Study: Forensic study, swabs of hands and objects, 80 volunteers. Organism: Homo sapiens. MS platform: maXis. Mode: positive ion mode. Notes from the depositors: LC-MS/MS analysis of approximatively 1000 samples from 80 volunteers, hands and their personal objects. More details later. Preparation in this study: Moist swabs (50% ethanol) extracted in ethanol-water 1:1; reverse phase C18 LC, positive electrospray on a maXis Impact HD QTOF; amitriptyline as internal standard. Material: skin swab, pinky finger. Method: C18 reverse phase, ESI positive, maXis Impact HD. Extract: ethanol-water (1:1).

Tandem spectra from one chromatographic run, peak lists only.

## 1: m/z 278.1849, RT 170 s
81.0719: 58%, 115.0786: 55%, 123.1128: 58%, 171.1227: 100%, 179.1198: 61%, 202.1100: 88%
203.1384: 63%, 258.1007: 75%, 269.9446: 55%, 278.1882: 73%

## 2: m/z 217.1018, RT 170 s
82.0251: 26%, 107.0952: 25%, 149.0094: 25%, 159.9706: 24%, 173.0849: 30%, 174.0853: 32%
174.9698: 30%, 175.0303: 28%, 212.0252: 29%, 217.1024: 100%

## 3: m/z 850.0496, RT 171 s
271.0660: 25%, 301.8330: 20%, 319.9345: 23%, 359.9593: 21%, 601.6828: 23%, 664.5622: 20%
778.5359: 21%, 807.9966: 100%, 808.9852: 27%, 839.4190: 20%

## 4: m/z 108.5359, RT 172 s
77.9981: 100%, 88.0273: 66%, 96.0018: 85%, 98.0144: 70%, 99.0563: 15%

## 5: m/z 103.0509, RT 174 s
81.0149: 38%, 82.8791: 11%, 84.9563: 100%, 88.0237: 41%, 97.0272: 38%, 99.0268: 46%
100.0382: 45%, 103.0509: 35%

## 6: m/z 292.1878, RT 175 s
133.0597: 53%, 143.0882: 64%, 145.0519: 70%, 190.1291: 81%, 202.1048: 70%, 243.1482: 67%
261.8321: 62%, 262.1507: 53%, 265.0522: 100%, 271.0045: 70%

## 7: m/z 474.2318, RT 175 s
146.9904: 94%, 167.2169: 83%, 216.1220: 80%, 242.1233: 77%, 325.1906: 81%, 333.2954: 80%
337.0841: 86%, 383.0695: 84%, 390.9062: 97%, 393.9345: 100%

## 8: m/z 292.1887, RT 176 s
123.1179: 100%, 124.0456: 72%, 124.1142: 59%, 157.8834: 62%, 169.1115: 58%, 197.0036: 57%
202.1067: 76%, 242.1448: 68%, 250.1631: 65%, 265.1555: 65%

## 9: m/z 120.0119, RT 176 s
78.9915: 58%, 84.9623: 33%, 97.0277: 100%, 97.9864: 49%, 106.0345: 49%, 120.0116: 44%

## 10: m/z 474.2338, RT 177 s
123.1197: 47%, 203.0539: 42%, 260.1122: 77%, 261.1409: 52%, 265.1071: 53%, 338.2273: 45%
389.1081: 47%, 398.0048: 50%, 474.2269: 100%, 474.2394: 54%

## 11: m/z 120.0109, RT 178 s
78.9809: 23%, 79.0127: 12%, 93.0718: 28%, 97.0299: 42%, 103.0387: 23%, 108.0438: 28%
116.9781: 27%, 120.0093: 100%

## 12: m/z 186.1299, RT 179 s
75.0215: 48%, 84.9614: 56%, 123.0821: 52%, 125.0550: 43%, 134.0083: 47%, 135.9924: 51%
162.0063: 70%, 163.1099: 100%, 175.1095: 63%, 181.1240: 45%

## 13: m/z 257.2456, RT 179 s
84.0541: 68%, 89.0608: 91%, 109.1022: 60%, 125.9904: 82%, 177.1091: 100%, 193.1389: 70%
211.9763: 65%, 213.0775: 70%, 215.0903: 88%, 257.2430: 83%

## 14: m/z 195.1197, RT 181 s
130.9764: 42%, 134.9625: 51%, 135.0404: 100%, 149.1404: 42%, 152.9959: 42%, 154.1191: 48%
154.9816: 60%, 177.1141: 56%, 177.1643: 43%, 187.0759: 51%

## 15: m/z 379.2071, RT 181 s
124.1186: 34%, 143.0928: 40%, 183.1464: 36%, 202.1082: 36%, 216.1251: 40%, 242.1354: 38%
250.1508: 91%, 272.1279: 40%, 377.0739: 38%, 379.2105: 100%

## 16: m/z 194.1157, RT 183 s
83.0239: 62%, 97.9869: 90%, 132.8350: 49%, 135.0459: 84%, 159.1096: 46%, 170.9713: 100%
172.9826: 81%, 176.9239: 85%, 187.0898: 63%, 190.9955: 73%

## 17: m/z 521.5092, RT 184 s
145.1571: 74%, 184.9776: 53%, 202.1058: 55%, 265.9879: 52%, 368.0951: 52%, 406.1999: 53%
442.4768: 49%, 490.7166: 49%, 498.4951: 82%, 507.4969: 100%

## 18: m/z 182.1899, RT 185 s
91.0652: 39%, 97.9685: 71%, 98.9752: 41%, 125.0596: 41%, 141.9627: 86%, 149.0241: 42%
151.0695: 50%, 159.9690: 89%, 163.9298: 43%, 182.1861: 100%

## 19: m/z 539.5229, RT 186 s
248.9353: 45%, 265.8067: 45%, 321.3448: 45%, 369.0420: 48%, 498.4852: 79%, 507.4984: 100%
509.9976: 67%, 511.0165: 52%, 519.0020: 74%, 521.5088: 53%

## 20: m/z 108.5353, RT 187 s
87.0087: 30%, 88.0237: 24%, 98.5115: 100%

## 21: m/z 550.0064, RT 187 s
212.9035: 35%, 385.1575: 37%, 457.4631: 40%, 495.5507: 44%, 519.0130: 100%, 519.4858: 41%
527.0433: 43%, 527.4872: 66%, 531.4968: 35%, 540.4981: 38%

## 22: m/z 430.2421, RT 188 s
129.0682: 50%, 176.0961: 50%, 216.1336: 100%, 257.0741: 50%, 327.0504: 39%, 352.1993: 44%
398.1320: 48%, 403.9402: 41%, 427.2521: 44%, 430.2416: 87%

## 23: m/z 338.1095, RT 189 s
140.1055: 47%, 171.1237: 32%, 227.0541: 30%, 263.1398: 31%, 267.9600: 34%, 280.1885: 30%
295.8442: 33%, 319.2957: 29%, 320.2911: 29%, 338.1117: 100%

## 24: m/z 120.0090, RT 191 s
78.9868: 25%, 78.9900: 41%, 84.9598: 54%, 97.9949: 37%, 98.0205: 31%, 102.9621: 33%
106.0304: 10%, 120.0117: 100%

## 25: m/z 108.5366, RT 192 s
89.5076: 49%, 89.5821: 7%, 97.0250: 28%, 97.2641: 11%, 97.5093: 29%, 98.5100: 100%
99.3870: 5%, 102.1707: 17%

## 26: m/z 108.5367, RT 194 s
87.0053: 100%, 95.0071: 19%, 98.0184: 57%, 107.0130: 83%

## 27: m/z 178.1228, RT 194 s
121.0286: 31%, 132.0061: 39%, 133.0985: 27%, 134.1026: 34%, 136.0711: 28%, 138.0539: 30%
153.0378: 32%, 156.0031: 25%, 159.9758: 31%, 178.1194: 100%

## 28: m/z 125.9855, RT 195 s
76.0044: 32%, 84.9594: 100%, 102.0302: 50%, 110.9788: 37%, 125.9858: 34%

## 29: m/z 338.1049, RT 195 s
201.1605: 63%, 202.0976: 80%, 235.0185: 100%, 279.2076: 63%, 281.2375: 67%, 285.1851: 63%
291.9217: 79%, 294.9694: 80%, 302.2033: 59%, 313.9966: 59%

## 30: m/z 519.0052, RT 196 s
128.1034: 45%, 248.9385: 45%, 322.9326: 59%, 395.4866: 46%, 430.2320: 47%, 452.0543: 50%
467.2948: 41%, 480.5672: 47%, 498.4838: 100%, 509.9930: 44%

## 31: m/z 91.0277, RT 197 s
75.0096: 91%, 79.0141: 97%, 80.0160: 74%, 88.0218: 100%, 88.0928: 20%, 88.1058: 12%

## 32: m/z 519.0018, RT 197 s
216.9575: 33%, 229.9236: 31%, 283.0541: 35%, 309.0146: 29%, 341.9485: 33%, 380.3355: 32%
498.4927: 71%, 499.0140: 29%, 507.4968: 100%, 507.9835: 45%

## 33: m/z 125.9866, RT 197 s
84.9597: 100%, 95.8462: 15%, 104.5252: 32%, 115.5442: 43%

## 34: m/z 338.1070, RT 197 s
111.1236: 32%, 143.0954: 35%, 177.0141: 33%, 187.0166: 34%, 238.0391: 32%, 256.0806: 32%
280.1020: 32%, 309.1195: 30%, 334.7233: 39%, 338.1053: 100%

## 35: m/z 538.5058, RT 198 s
95.0112: 35%, 168.9799: 35%, 337.1026: 36%, 367.9776: 34%, 401.1205: 37%, 403.8404: 34%
498.4749: 51%, 499.0240: 34%, 507.4842: 100%, 516.4824: 35%

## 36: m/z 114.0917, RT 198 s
81.0561: 3%, 114.0926: 100%

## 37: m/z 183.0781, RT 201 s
95.0886: 45%, 98.9792: 78%, 125.0950: 45%, 127.0727: 51%, 151.0696: 47%, 155.0456: 76%
160.9757: 47%, 167.0138: 44%, 169.1193: 48%, 183.0774: 100%

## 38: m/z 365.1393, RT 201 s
117.0920: 52%, 143.1024: 66%, 170.1108: 61%, 202.1072: 100%, 231.0401: 52%, 242.8165: 59%
272.1509: 62%, 320.1982: 51%, 346.2367: 64%, 365.1364: 72%

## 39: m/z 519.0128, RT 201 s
199.0317: 45%, 207.9323: 50%, 229.0742: 51%, 243.0489: 44%, 270.0954: 58%, 277.9699: 46%
491.9905: 59%, 498.4694: 100%, 498.4990: 67%, 507.4891: 72%

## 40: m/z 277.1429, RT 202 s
91.0512: 100%, 99.9825: 41%, 149.0970: 40%, 217.1301: 50%, 218.1213: 44%, 234.1377: 50%
235.9701: 52%, 240.0675: 50%, 248.1142: 43%, 251.0820: 55%

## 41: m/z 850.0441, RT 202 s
232.9841: 44%, 327.0789: 68%, 457.2253: 49%, 561.5349: 47%, 610.9747: 54%, 676.9610: 51%
785.6313: 49%, 786.2889: 45%, 807.9954: 100%, 808.9965: 51%

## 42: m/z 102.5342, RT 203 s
79.0199: 100%, 88.0237: 83%, 91.0265: 33%, 97.0271: 47%, 100.0402: 28%

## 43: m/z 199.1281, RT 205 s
115.9482: 22%, 123.0798: 14%, 133.8334: 22%, 156.1372: 17%, 170.0459: 20%, 177.9698: 44%
183.1513: 51%, 184.1566: 16%, 185.8654: 29%, 199.1307: 100%

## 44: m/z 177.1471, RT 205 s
96.9604: 54%, 101.0966: 36%, 117.0898: 100%, 119.0467: 35%, 157.9957: 52%, 158.9516: 24%
172.1129: 14%, 172.9511: 47%, 172.9903: 28%, 177.1434: 58%

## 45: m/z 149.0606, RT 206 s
90.9950: 46%, 97.9888: 60%, 105.0317: 72%, 107.0480: 100%, 130.0023: 53%, 131.9977: 27%
132.0137: 65%, 144.8650: 25%, 149.0613: 96%

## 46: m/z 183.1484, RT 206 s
85.0667: 4%, 97.9668: 6%, 137.8275: 4%, 143.9966: 6%, 156.1374: 100%, 157.1396: 16%
157.1698: 5%, 159.9695: 5%, 173.0845: 4%, 183.1467: 89%

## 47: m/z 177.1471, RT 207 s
97.0643: 54%, 101.0923: 76%, 117.0922: 91%, 119.0511: 83%, 123.0953: 100%, 125.0061: 62%
150.0206: 74%, 177.1461: 78%

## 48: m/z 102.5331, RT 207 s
78.9985: 23%, 79.0172: 33%, 81.0935: 14%, 84.9623: 29%, 88.0223: 100%, 90.0192: 11%
91.0292: 15%, 94.0736: 22%, 97.0278: 34%, 100.0334: 26%

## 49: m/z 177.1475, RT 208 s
91.0519: 50%, 101.0960: 100%, 119.0663: 42%, 136.0781: 64%, 136.8793: 41%, 141.9940: 40%
145.1859: 41%, 158.0307: 45%, 158.1582: 43%, 177.1501: 93%

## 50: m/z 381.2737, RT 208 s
145.0494: 19%, 171.0610: 20%, 183.1814: 19%, 184.1496: 24%, 199.1305: 100%, 229.1253: 20%
251.0819: 27%, 261.0700: 22%, 336.2157: 20%, 371.7082: 24%

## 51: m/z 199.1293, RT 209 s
88.0777: 6%, 109.0357: 7%, 116.9801: 6%, 146.9589: 8%, 156.1393: 14%, 162.0038: 6%
174.9726: 7%, 183.1478: 27%, 184.1466: 7%, 199.1293: 100%

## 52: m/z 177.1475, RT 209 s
83.0891: 31%, 101.0956: 100%, 101.9459: 31%, 115.9782: 34%, 116.9694: 35%, 132.0092: 31%
151.8402: 34%, 159.0394: 32%, 159.1321: 33%, 177.1499: 51%

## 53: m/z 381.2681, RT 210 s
156.9754: 38%, 176.0946: 38%, 183.1482: 89%, 199.1280: 100%, 202.1096: 47%, 273.1815: 38%
302.8842: 38%, 327.0139: 43%, 341.2059: 40%, 379.3083: 41%

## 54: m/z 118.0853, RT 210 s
118.0317: 14%, 118.0849: 100%

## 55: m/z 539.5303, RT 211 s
142.0058: 32%, 145.1236: 34%, 394.0801: 31%, 395.4879: 45%, 451.4908: 34%, 480.5712: 33%
498.4901: 56%, 507.4891: 100%, 509.9917: 50%, 519.0062: 51%

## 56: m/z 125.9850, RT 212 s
84.0067: 59%, 84.9584: 100%, 107.0460: 36%, 115.0297: 44%

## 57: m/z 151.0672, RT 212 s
82.0145: 43%, 92.9472: 37%, 110.0073: 39%, 115.9997: 56%, 122.0193: 57%, 128.0178: 100%
128.0426: 21%, 131.9978: 45%, 137.0562: 70%, 151.0690: 59%

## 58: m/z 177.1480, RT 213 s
84.9256: 71%, 88.0124: 71%, 101.0966: 65%, 105.0297: 65%, 118.9123: 100%, 120.1163: 90%
128.9551: 58%, 131.0289: 84%, 131.9977: 34%, 159.0068: 69%

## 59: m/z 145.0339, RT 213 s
84.9606: 50%, 97.9908: 33%, 111.0417: 39%, 122.0182: 100%, 125.9948: 57%, 145.0342: 68%

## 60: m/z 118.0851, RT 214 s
88.0423: 33%, 118.0873: 100%

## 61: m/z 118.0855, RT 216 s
108.9942: 6%, 118.0853: 100%

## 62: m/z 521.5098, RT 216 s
95.0129: 31%, 155.1006: 31%, 237.0154: 33%, 348.9827: 35%, 350.0344: 31%, 498.4885: 94%
507.5053: 100%, 510.0015: 32%, 516.5143: 40%, 520.0020: 32%

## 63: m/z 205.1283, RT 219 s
106.9986: 50%, 147.0408: 39%, 158.0007: 43%, 169.0883: 45%, 172.0634: 47%, 178.1230: 40%
187.1223: 45%, 194.0681: 41%, 198.9979: 40%, 205.1315: 100%

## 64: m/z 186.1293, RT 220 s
127.0008: 20%, 127.0898: 18%, 145.1051: 27%, 147.1035: 15%, 162.7991: 17%, 163.1146: 100%
180.0188: 18%, 181.1225: 38%, 183.1302: 16%, 186.1303: 34%

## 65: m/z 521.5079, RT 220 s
95.0148: 57%, 202.1058: 59%, 321.1768: 59%, 321.9112: 62%, 377.8461: 78%, 421.8772: 66%
440.7765: 72%, 498.5118: 100%, 499.0124: 62%, 510.0231: 57%

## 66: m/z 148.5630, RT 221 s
88.9529: 98%, 131.0539: 22%, 134.9442: 100%, 136.8653: 41%

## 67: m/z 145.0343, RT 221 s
84.9590: 62%, 100.0738: 46%, 102.9720: 47%, 104.0161: 59%, 119.9725: 31%, 122.0160: 100%
126.9851: 46%, 127.0860: 49%

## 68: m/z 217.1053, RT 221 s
105.0351: 33%, 114.0658: 34%, 129.0521: 21%, 131.9794: 24%, 134.0151: 20%, 136.9234: 26%
153.0919: 23%, 173.0839: 30%, 198.0036: 20%, 217.1040: 100%

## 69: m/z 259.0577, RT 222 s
109.0564: 32%, 121.0286: 24%, 143.1070: 21%, 179.0694: 21%, 215.0814: 22%, 223.1436: 26%
224.0532: 24%, 243.1541: 28%, 257.2553: 30%, 259.0544: 100%

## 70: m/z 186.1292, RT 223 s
127.0912: 37%, 133.0321: 22%, 143.9971: 28%, 145.1091: 22%, 162.0072: 35%, 163.1146: 100%
177.0112: 20%, 181.1259: 28%, 182.1229: 32%, 186.1282: 40%

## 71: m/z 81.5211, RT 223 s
78.9914: 55%, 79.0179: 100%, 79.0409: 62%, 79.1523: 67%

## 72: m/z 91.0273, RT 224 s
79.0179: 100%, 88.0207: 64%, 89.0168: 35%

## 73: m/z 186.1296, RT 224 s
99.0636: 20%, 115.1257: 18%, 125.9848: 14%, 145.1055: 27%, 146.1051: 14%, 163.1120: 100%
164.1174: 14%, 180.0141: 17%, 181.1255: 29%, 186.1319: 72%

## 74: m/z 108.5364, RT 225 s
87.0027: 20%, 97.0212: 17%, 97.5113: 29%, 97.9928: 31%, 98.5100: 100%

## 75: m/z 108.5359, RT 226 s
87.0045: 21%, 89.5144: 8%, 97.1465: 11%, 97.9869: 16%, 98.5113: 100%, 98.6946: 8%
99.8532: 15%, 100.1534: 17%

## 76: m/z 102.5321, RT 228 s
79.0165: 20%, 84.9578: 10%, 85.0308: 16%, 88.0233: 100%, 91.0254: 19%, 97.0115: 13%
97.0271: 19%, 100.0382: 17%

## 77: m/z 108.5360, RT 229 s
84.1106: 82%, 87.0028: 78%, 97.9870: 55%, 98.0106: 65%, 99.1079: 22%, 106.0325: 100%

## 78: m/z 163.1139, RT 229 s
84.9605: 47%, 127.0996: 54%, 128.0494: 54%, 130.9358: 61%, 134.9813: 42%, 137.0563: 48%
139.9854: 43%, 140.0631: 52%, 152.0658: 55%, 163.1152: 100%

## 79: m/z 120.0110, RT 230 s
102.9741: 60%, 106.0365: 65%, 120.0123: 100%

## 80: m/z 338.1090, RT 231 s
100.0759: 100%, 140.0606: 81%, 155.0512: 75%, 155.0908: 71%, 160.0288: 86%, 202.1116: 71%
209.0661: 74%, 219.9453: 93%, 282.0113: 100%, 336.1903: 97%

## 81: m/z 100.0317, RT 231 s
79.0196: 43%, 83.0564: 41%, 88.0234: 100%, 97.0273: 93%, 97.9888: 32%, 98.0144: 47%

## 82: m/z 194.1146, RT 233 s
89.0598: 41%, 112.9982: 44%, 135.0018: 53%, 141.0455: 48%, 153.0450: 50%, 153.1237: 55%
163.0476: 40%, 172.1206: 54%, 177.0083: 34%, 194.1165: 100%

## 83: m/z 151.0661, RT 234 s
79.0568: 100%, 110.0135: 53%, 115.9546: 42%, 131.0584: 69%, 132.0091: 67%, 132.9999: 82%
133.9277: 53%, 138.0352: 70%, 140.0582: 64%, 141.0008: 37%

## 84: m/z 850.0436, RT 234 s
227.9231: 32%, 248.9162: 25%, 333.1788: 25%, 350.9313: 33%, 529.9494: 27%, 544.0544: 31%
656.9643: 26%, 665.0753: 25%, 780.2237: 30%, 807.9958: 100%

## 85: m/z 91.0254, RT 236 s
78.9526: 33%, 79.0186: 74%, 88.0220: 100%, 88.0535: 12%, 88.0722: 17%, 89.0187: 26%
91.0235: 19%

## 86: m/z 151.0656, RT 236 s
92.9376: 64%, 100.1317: 100%, 112.9900: 53%, 124.1165: 66%, 131.9727: 57%, 135.1037: 69%
137.0469: 76%, 140.0630: 87%, 146.0246: 80%, 149.0582: 72%

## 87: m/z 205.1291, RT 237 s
102.9702: 43%, 109.0421: 60%, 123.0778: 30%, 132.9818: 33%, 170.0876: 28%, 186.9622: 27%
186.9949: 49%, 189.0884: 55%, 205.1314: 100%

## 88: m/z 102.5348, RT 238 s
79.0164: 100%, 81.0149: 52%, 84.9605: 52%, 88.0245: 96%, 89.0244: 61%, 91.0255: 49%
97.0290: 52%, 97.9890: 22%, 100.0340: 56%

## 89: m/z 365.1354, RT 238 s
99.0782: 66%, 133.0850: 65%, 213.1271: 66%, 279.1047: 100%, 282.0916: 77%, 285.1717: 73%
317.2033: 81%, 320.9388: 80%, 322.2007: 68%, 325.0580: 81%

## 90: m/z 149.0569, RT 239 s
80.9467: 59%, 87.0453: 64%, 98.9692: 45%, 119.0142: 53%, 131.9999: 60%, 140.9512: 46%
149.0606: 100%

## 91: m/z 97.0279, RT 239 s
97.0681: 100%

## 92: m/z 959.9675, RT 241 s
399.7797: 16%, 498.5028: 21%, 578.8557: 20%, 672.9793: 18%, 779.6754: 17%, 819.5151: 16%
854.4451: 16%, 897.3423: 19%, 903.4325: 16%, 959.9720: 100%

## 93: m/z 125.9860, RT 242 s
75.0268: 40%, 75.0388: 60%, 84.9624: 100%, 109.1002: 62%

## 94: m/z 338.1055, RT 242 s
109.0670: 52%, 181.0275: 71%, 225.0545: 51%, 291.1241: 76%, 300.1129: 52%, 319.0079: 64%
319.1464: 53%, 321.0421: 52%, 336.2453: 63%, 338.1067: 100%

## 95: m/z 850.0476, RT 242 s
403.0497: 19%, 537.9477: 19%, 613.2916: 23%, 628.4034: 26%, 675.3642: 22%, 688.9775: 19%
755.1216: 20%, 808.0006: 100%, 846.5495: 19%, 850.0592: 27%

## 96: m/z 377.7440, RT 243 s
102.0886: 58%, 145.0448: 55%, 193.1354: 57%, 194.1405: 41%, 195.2167: 47%, 202.1148: 50%
227.1440: 43%, 248.1583: 44%, 342.0920: 49%, 377.7486: 100%

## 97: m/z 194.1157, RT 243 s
115.9999: 34%, 118.9776: 47%, 124.9729: 46%, 135.0322: 36%, 170.0644: 36%, 170.9781: 35%
172.0585: 58%, 183.0149: 44%, 190.9821: 43%, 194.1157: 100%

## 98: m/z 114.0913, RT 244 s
114.0921: 100%, 114.1255: 5%

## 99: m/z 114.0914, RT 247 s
97.0623: 18%, 114.0914: 100%

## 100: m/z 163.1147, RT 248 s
97.0447: 97%, 138.0540: 81%, 140.0334: 100%, 142.0580: 84%, 145.0662: 96%, 146.0302: 76%
150.9743: 97%, 151.0671: 89%, 153.0601: 91%, 153.9393: 80%

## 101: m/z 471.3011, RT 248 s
108.0871: 19%, 184.1242: 21%, 188.9241: 19%, 202.1098: 30%, 211.0655: 21%, 308.9687: 24%
324.2199: 22%, 331.1773: 43%, 371.2158: 28%, 471.3071: 100%

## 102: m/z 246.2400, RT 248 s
122.0214: 30%, 141.0008: 22%, 142.1219: 19%, 143.9931: 27%, 179.2104: 25%, 183.0280: 31%
191.0284: 27%, 205.0186: 21%, 237.9283: 26%, 246.2437: 100%

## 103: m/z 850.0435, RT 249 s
246.9755: 37%, 328.6839: 31%, 365.0237: 34%, 403.9034: 35%, 642.9517: 31%, 675.9895: 45%
756.2240: 33%, 797.0268: 36%, 807.9936: 62%, 850.0502: 100%

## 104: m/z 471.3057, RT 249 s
125.0948: 18%, 157.1048: 13%, 196.1449: 14%, 239.0855: 14%, 284.2687: 15%, 371.2197: 22%
371.2748: 14%, 405.7229: 15%, 413.2775: 23%, 471.3049: 100%

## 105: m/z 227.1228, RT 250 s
107.0808: 17%, 162.0289: 19%, 180.0095: 20%, 181.0325: 19%, 185.1018: 17%, 186.9958: 18%
211.0913: 20%, 219.0703: 16%, 221.0667: 18%, 227.1257: 100%

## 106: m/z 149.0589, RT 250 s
104.0114: 84%, 116.0316: 91%, 119.0510: 100%, 121.0307: 88%, 132.0022: 23%, 149.0574: 79%

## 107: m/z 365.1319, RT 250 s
141.1282: 63%, 210.1076: 78%, 237.1163: 67%, 251.1982: 77%, 260.1273: 65%, 262.0696: 63%
302.9911: 69%, 310.9423: 74%, 339.0644: 100%, 347.3207: 61%

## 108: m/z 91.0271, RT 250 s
79.0249: 33%, 79.2176: 11%, 85.5182: 36%, 88.0249: 100%, 88.4250: 9%, 91.0272: 29%

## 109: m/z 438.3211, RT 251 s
95.0458: 23%, 133.9253: 20%, 195.1495: 24%, 273.0859: 19%, 338.2265: 34%, 359.2356: 21%
366.1066: 19%, 380.2183: 26%, 397.2430: 19%, 438.3160: 100%

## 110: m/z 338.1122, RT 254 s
152.0265: 66%, 177.9780: 66%, 238.9907: 56%, 280.9841: 59%, 281.0141: 61%, 307.1164: 49%
312.2518: 61%, 313.1985: 74%, 317.0792: 100%, 335.2252: 81%

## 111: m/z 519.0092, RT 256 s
102.0905: 46%, 229.9204: 36%, 396.9029: 40%, 404.4832: 40%, 406.7051: 40%, 435.0694: 36%
442.2848: 34%, 450.7235: 38%, 482.6784: 40%, 507.5032: 100%

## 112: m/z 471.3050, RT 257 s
102.0905: 39%, 109.1022: 15%, 123.1171: 23%, 140.0677: 18%, 145.0518: 22%, 274.8203: 18%
321.2128: 15%, 382.2605: 16%, 397.8897: 16%, 471.3057: 100%

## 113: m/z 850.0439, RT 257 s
207.0389: 50%, 339.9294: 37%, 393.1101: 36%, 489.9688: 37%, 604.4323: 42%, 670.5984: 36%
675.9670: 55%, 800.5164: 45%, 808.0100: 100%, 850.0453: 63%

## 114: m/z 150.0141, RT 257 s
96.0525: 82%, 119.0468: 61%, 130.0387: 100%, 131.9773: 67%, 132.0038: 94%, 146.0327: 88%

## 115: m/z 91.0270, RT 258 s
79.0233: 47%, 79.3399: 20%, 79.4656: 41%, 79.5294: 21%, 88.0214: 100%

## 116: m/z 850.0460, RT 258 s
236.9483: 30%, 245.9364: 34%, 282.0413: 39%, 432.8994: 32%, 515.9713: 37%, 543.9693: 36%
715.3500: 38%, 808.0008: 100%, 809.0032: 50%, 850.0347: 39%

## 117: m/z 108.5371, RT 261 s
96.0018: 10%, 97.0232: 55%, 97.5153: 53%, 97.7942: 50%, 98.5112: 100%

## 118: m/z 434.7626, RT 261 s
98.9832: 36%, 127.9233: 37%, 140.1430: 42%, 202.0990: 62%, 202.1177: 38%, 216.1223: 42%
250.1492: 52%, 402.6981: 43%, 414.8840: 39%, 434.7595: 100%
